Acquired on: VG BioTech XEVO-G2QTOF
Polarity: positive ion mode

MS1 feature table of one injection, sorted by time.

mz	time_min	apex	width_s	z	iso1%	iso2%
183.137	5.68	1.3e2	2	-	-	-
128.948	5.68	2.4e2	9	-	-	-
1289.151	5.68	1.5e2	2	-	-	-
184.988	5.68	1.2e2	2	-	-	-
171.144	5.69	1.7e2	2	-	-	-
529.228	5.69	1.4e2	2	-	-	-
121.099	5.69	1.2e2	2	-	-	-
609.170	5.69	1.1e2	2	-	-	-
492.175	5.70	2.6e2	3	-	-	-
312.567	5.70	1.9e2	2	-	-	-
481.190	5.70	1.4e2	3	-	-	-
171.996	5.70	1.2e2	2	-	-	-
130.050	5.70	1.5e2	2	-	-	-
491.185	5.71	2.6e2	3	-	-	-
311.569	5.71	1.6e2	2	-	-	-
549.225	5.72	2.8e2	4	-	-	-
595.185	5.72	2.6e2	4	1	53	-
550.217	5.72	1.9e2	4	-	-	-
493.181	5.72	3.6e2	4	-	-	-
130.007	5.72	3.3e2	9	-	-	-
549.215	5.72	3.0e2	2	-	-	-
637.331	5.72	1.8e2	5	-	-	-
621.162	5.72	1.5e2	3	-	-	-
190.955	5.72	1.4e2	4	-	-	-
199.030	5.72	1.4e2	5	-	-	-
224.170	5.72	1.2e2	4	-	-	-
637.320	5.73	3.1e2	3	-	-	-
169.082	5.73	1.8e2	4	-	-	-
169.087	5.73	1.9e2	4	-	-	-
565.205	5.73	1.7e2	4	-	-	-
169.974	5.73	1.7e2	3	-	-	-
90.505	5.73	1.5e2	5	-	-	-
102.014	5.73	1.2e2	3	-	-	-
184.986	5.76	2.3e2	6	-	-	-
182.985	5.76	2.1e2	5	-	-	-
171.993	5.76	1.8e2	6	-	-	-
639.181	5.76	1.6e2	3	-	-	-
549.209	5.76	2.3e2	4	-	-	-
143.041	5.76	1.3e2	1	-	-	-
548.203	5.77	2.7e2	4	-	-	-
717.302	5.77	1.4e2	3	-	-	-
182.962	5.77	1.2e2	3	-	-	-
607.245	5.77	2.6e2	3	-	-	-
510.178	5.77	2.1e2	2	-	-	-
102.036	5.77	1.3e2	2	-	-	-
625.166	5.77	1.1e2	2	-	-	-
505.208	5.78	2.5e2	3	-	-	-
171.149	5.78	1.4e2	4	-	-	-
169.978	5.78	2.4e2	4	-	-	-
224.165	5.78	1.6e2	3	-	-	-
504.205	5.79	3.1e2	2	-	-	-
606.229	5.79	2.0e2	1	-	-	-
153.125	5.79	2.0e2	1	-	-	-
527.183	5.79	2.0e2	2	-	-	-
111.521	5.79	1.7e2	2	-	-	-
90.504	5.79	1.8e2	2	-	-	-
449.235	5.79	1.7e2	2	-	-	-
621.185	5.79	2.0e2	2	-	-	-
157.123	5.79	1.5e2	2	-	-	-
102.013	5.80	1.6e2	1	-	-	-
527.200	5.80	1.5e2	2	-	-	-
130.049	5.80	1.3e2	2	-	-	-
195.993	5.80	1.3e2	2	-	-	-
531.206	5.80	1.2e2	2	-	-	-
110.019	5.80	3.9e2	2	-	-	-
139.988	5.80	2.9e2	1	-	-	-
128.951	5.80	2.2e2	9	-	-	-
142.124	5.80	1.8e2	2	-	-	-
153.129	5.80	1.5e2	8	-	-	-
621.174	5.80	1.4e2	1	-	-	-
279.090	5.80	1.2e2	6	-	-	-
163.042	5.80	1.4e2	10	-	-	-
147.930	5.80	1.2e2	9	-	-	-
128.949	5.81	1.6e2	2	-	-	-
565.208	5.81	1.5e2	1	-	-	-
130.008	5.81	3.6e2	4	-	-	-
130.967	5.81	3.3e2	3	-	-	-
89.506	5.81	1.3e2	2	-	-	-
90.509	5.81	1.7e2	2	-	-	-
143.040	5.81	1.7e2	1	-	-	-
142.120	5.81	1.2e2	5	-	-	-
155.105	5.82	1.2e2	6	-	-	-
183.137	5.83	1.2e2	5	-	-	-
528.200	5.84	1.4e2	4	-	-	-
459.168	5.85	3.9e2	4	-	-	-
1021.375	5.85	3.2e2	8	-	-	-
1041.417	5.85	1.6e2	6	-	-	-
581.210	5.85	1.5e2	8	-	-	-
750.129	5.85	1.5e2	9	-	-	-
570.237	5.85	1.4e2	5	-	-	-
527.189	5.85	1.3e2	3	-	-	-
209.149	5.85	1.1e2	7	-	-	-
747.146	5.87	3.4e2	10	1	48	71
749.112	5.87	2.9e2	10	-	-	-
1219.321	5.87	2.4e2	6	-	-	-
745.135	5.87	2.3e2	9	-	-	-
793.101	5.87	1.6e2	7	-	-	-
195.141	5.87	1.5e2	7	-	-	-
703.102	5.87	1.3e2	6	-	-	-
720.162	5.89	2.7e2	7	-	-	-
509.187	5.89	2.6e2	8	-	-	-
747.158	5.89	2.3e2	10	-	-	-
501.215	5.89	1.7e2	6	-	-	-
460.164	5.89	1.5e2	5	-	-	-
459.157	5.93	2.1e2	8	-	-	-
721.119	5.93	1.7e2	9	-	-	-
643.382	5.95	3.3e2	3	-	-	-
203.177	5.95	1.9e2	3	-	-	-
232.667	5.95	1.8e2	3	-	-	-
239.166	5.95	1.5e2	10	-	-	-
318.674	5.96	2.2e2	3	-	-	-
102.013	5.96	1.3e2	8	-	-	-
747.124	5.97	2.1e2	4	-	-	-
564.187	5.97	1.8e2	10	-	-	-
537.215	5.97	1.8e2	3	-	-	-
111.521	5.97	1.5e2	9	-	-	-
644.375	5.97	1.4e2	3	-	-	-
169.122	5.97	1.3e2	12	-	-	-
233.175	5.97	1.1e2	2	-	-	-
153.127	5.98	2.4e2	3	-	-	-
529.192	5.98	1.8e2	3	-	-	-
269.647	5.98	1.2e2	3	-	-	-
589.207	5.98	1.4e2	2	-	-	-
90.507	5.99	1.5e2	3	-	-	-
747.131	5.99	1.2e2	6	-	-	-
778.390	5.99	1.1e2	3	-	-	-
777.370	6.00	3.4e2	1	-	-	-
163.038	6.00	3.0e2	10	-	-	-
130.007	6.00	2.1e2	5	-	-	-
319.174	6.00	2.0e2	1	-	-	-
389.185	6.00	1.3e2	3	-	-	-
154.989	6.00	1.2e2	3	-	-	-
293.211	6.00	1.1e2	2	-	-	-
565.198	6.01	2.6e2	6	-	-	-
149.930	6.01	1.7e2	1	-	-	-
232.677	6.01	1.5e2	4	-	-	-
139.990	6.01	1.8e2	4	-	-	-
572.247	6.03	2.8e2	4	-	-	-
147.929	6.03	1.3e2	5	-	-	-
223.169	6.03	1.3e2	4	-	-	-
565.132	6.05	2.4e2	4	-	-	-
199.986	6.05	1.4e2	5	-	-	-
158.986	6.06	1.3e2	3	-	-	-
139.112	6.06	1.2e2	4	-	-	-
1263.046	6.06	1.2e2	3	-	-	-
184.986	6.06	2.9e2	10	-	-	-
169.975	6.06	2.5e2	11	-	-	-
190.955	6.06	1.7e2	4	-	-	-
194.118	6.06	1.2e2	5	-	-	-
133.101	6.07	3.8e2	2	-	-	-
545.218	6.07	3.0e2	1	-	-	-
610.164	6.07	3.0e2	2	-	-	-
483.196	6.07	2.7e2	1	-	-	-
777.378	6.07	2.0e2	4	-	-	-
139.986	6.07	1.9e2	5	-	-	-
1082.885	6.07	1.3e2	4	-	-	-
566.153	6.07	1.7e2	5	-	-	-
142.121	6.07	1.5e2	1	-	-	-
147.935	6.08	1.2e2	2	-	-	-
456.290	6.08	1.2e2	1	-	-	-
130.966	6.08	2.6e2	2	-	-	-
491.179	6.08	2.1e2	1	-	-	-
186.957	6.08	1.9e2	5	-	-	-
225.146	6.08	1.4e2	2	-	-	-
544.210	6.08	2.5e2	1	-	-	-
130.011	6.08	2.3e2	3	-	-	-
155.070	6.08	1.4e2	2	-	-	-
509.175	6.09	2.8e2	1	-	-	-
128.949	6.09	2.8e2	1	-	-	-
565.138	6.09	2.2e2	1	-	-	-
171.993	6.09	2.1e2	6	-	-	-
143.038	6.09	1.8e2	6	-	-	-
190.959	6.09	1.3e2	4	-	-	-
609.154	6.10	2.9e2	1	-	-	-
102.034	6.10	1.2e2	1	-	-	-
1082.753	6.10	1.7e2	1	-	-	-
186.954	6.10	1.6e2	1	-	-	-
456.275	6.10	1.3e2	2	-	-	-
199.027	6.10	1.4e2	1	-	-	-
777.346	6.10	1.2e2	2	-	-	-
777.364	6.10	2.5e2	2	-	-	-
224.166	6.10	1.9e2	1	-	-	-
151.110	6.10	1.5e2	1	-	-	-
223.991	6.10	1.1e2	1	-	-	-
90.508	6.11	2.0e2	2	-	-	-
1082.324	6.11	1.7e2	2	-	-	-
340.154	6.11	1.1e2	4	-	-	-
609.160	6.11	3.3e2	2	-	-	-
89.506	6.11	1.6e2	2	-	-	-
102.031	6.11	1.4e2	1	-	-	-
609.173	6.12	3.2e2	3	-	-	-
565.206	6.12	1.1e2	1	-	-	-
133.103	6.12	1.3e2	2	-	-	-
195.994	6.12	1.2e2	4	-	-	-
1083.197	6.12	1.7e2	1	-	-	-
389.179	6.12	1.2e2	2	-	-	-
483.226	6.12	1.1e2	1	-	-	-
128.950	6.13	3.1e2	2	-	-	-
139.986	6.13	2.0e2	2	-	-	-
1082.881	6.13	1.6e2	3	-	-	-
